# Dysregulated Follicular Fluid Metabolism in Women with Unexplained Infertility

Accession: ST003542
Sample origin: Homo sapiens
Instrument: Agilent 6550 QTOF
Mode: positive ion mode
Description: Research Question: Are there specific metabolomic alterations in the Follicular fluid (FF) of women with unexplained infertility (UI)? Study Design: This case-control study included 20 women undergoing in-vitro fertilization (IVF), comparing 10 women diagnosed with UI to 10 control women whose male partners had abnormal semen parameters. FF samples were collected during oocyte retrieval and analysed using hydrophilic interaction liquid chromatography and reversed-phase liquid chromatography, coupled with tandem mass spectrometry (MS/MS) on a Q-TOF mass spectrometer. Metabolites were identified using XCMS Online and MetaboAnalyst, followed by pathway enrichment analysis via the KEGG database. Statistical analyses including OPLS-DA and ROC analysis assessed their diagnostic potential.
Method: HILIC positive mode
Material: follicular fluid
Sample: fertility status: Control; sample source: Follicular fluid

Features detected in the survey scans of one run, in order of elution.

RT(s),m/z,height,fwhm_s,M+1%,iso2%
241,250.1414,3.7e3,49,-,-
241,530.3059,3.3e3,69,-,-
241,707.4839,3.0e3,55,-,-
241,173.0762,3.0e3,68,-,-
241,666.6443,2.9e3,61,53,-
241,146.0942,1.9e3,45,-,-
241,210.0849,1.7e3,155,-,-
241,615.5730,1.7e3,44,-,-
241,408.3641,1.7e3,115,-,-
241,136.1104,1.6e3,44,-,-
241,335.1780,1.6e3,54,-,-
241,380.3327,1.4e3,121,-,-
248,294.9483,7.5e3,65,-,-
248,119.0591,7.5e3,85,-,-
248,587.5424,6.8e3,68,40,-
248,400.3377,6.2e3,29,28,-
248,271.0986,6.0e3,135,-,-
248,396.3067,5.5e3,25,-,-
248,652.6282,3.7e3,69,-,-
248,351.2095,3.3e3,26,-,-
248,394.2915,3.2e3,29,-,-
248,540.4409,2.5e3,93,-,-
248,110.0341,2.2e3,26,-,-
248,352.3169,2.1e3,57,-,-
248,581.5663,2.0e3,43,-,-
248,678.4730,1.9e3,73,-,-
248,609.5979,1.9e3,38,-,-
248,134.0939,1.7e3,86,-,-
248,174.9990,1.5e3,17,-,-
251,158.1158,8.0e3,117,-,-
251,372.3064,7.0e3,25,-,-
251,272.9664,6.9e3,46,-,-
251,255.0995,6.3e3,75,-,-
251,358.2911,4.4e3,29,-,-
251,160.1313,3.6e3,47,-,-
251,265.0003,2.6e3,33,-,-
251,125.0891,2.0e3,170,-,-
251,110.0951,2.0e3,179,-,-
251,688.5133,1.7e3,168,-,-
256,159.1473,6.7e3,46,-,-
256,125.0697,5.1e3,59,-,-
256,276.0877,3.6e3,64,-,-
256,258.1061,3.6e3,30,-,-
256,256.0987,3.3e3,62,-,-
256,124.1101,3.3e3,211,-,-
256,366.1779,3.3e3,47,-,-
256,140.1159,3.2e3,150,-,-
256,142.1216,3.1e3,69,-,-
256,227.1447,2.4e3,46,-,-
256,232.0733,2.2e3,195,-,-
256,330.2586,2.1e3,30,-,-
256,168.0747,1.7e3,80,-,-
256,280.0880,1.6e3,21,-,-
256,243.1360,1.6e3,22,-,-
259,133.0744,8.6e3,122,-,-
259,129.1008,7.5e3,68,-,-
259,239.1268,7.0e3,55,-,-
259,286.1615,4.9e3,17,-,-
259,293.1881,4.9e3,15,-,-
259,311.1606,3.5e3,64,-,-
259,708.4987,3.3e3,55,-,-
259,366.2598,3.2e3,20,-,-
259,156.1114,3.1e3,84,-,-
259,460.2626,3.0e3,42,-,-
259,234.0751,3.0e3,198,-,-
259,416.2113,2.8e3,42,-,-
259,192.1355,2.6e3,122,-,-
259,101.0708,2.4e3,73,-,-
259,402.1603,2.2e3,60,-,-
259,206.1149,2.1e3,59,-,-
259,582.5834,2.0e3,20,-,-
259,413.0543,1.9e3,121,-,-
259,217.0475,1.9e3,59,-,-
259,319.1300,1.7e3,163,-,-
259,357.1477,1.6e3,33,-,-
263,354.1660,5.2e3,59,-,-
263,218.0828,4.6e3,60,-,-
263,197.1371,4.3e3,70,-,-
263,305.1108,3.6e3,208,-,-
263,366.1731,3.4e3,55,-,-
263,446.2384,3.3e3,28,-,-
263,610.6163,3.2e3,46,-,-
263,339.1918,2.5e3,77,-,-
263,170.6250,2.4e3,105,-,-
263,360.1602,2.2e3,64,-,-
263,459.2443,2.2e3,51,-,-
263,339.3693,2.1e3,17,-,-
263,138.0993,2.0e3,130,-,-
263,365.1885,1.9e3,30,-,-
263,101.1061,1.8e3,60,-,-
263,653.6316,1.6e3,74,-,-
268,302.2288,8.6e3,24,-,-
268,204.0662,8.4e3,55,-,-
268,455.1140,8.3e3,20,35,-
268,126.1261,8.1e3,80,-,-
268,180.0998,6.8e3,71,-,-
268,340.2453,6.4e3,24,-,-
268,368.1808,6.1e3,66,35,-
268,328.2450,6.1e3,27,-,-
268,159.0448,5.9e3,68,-,-
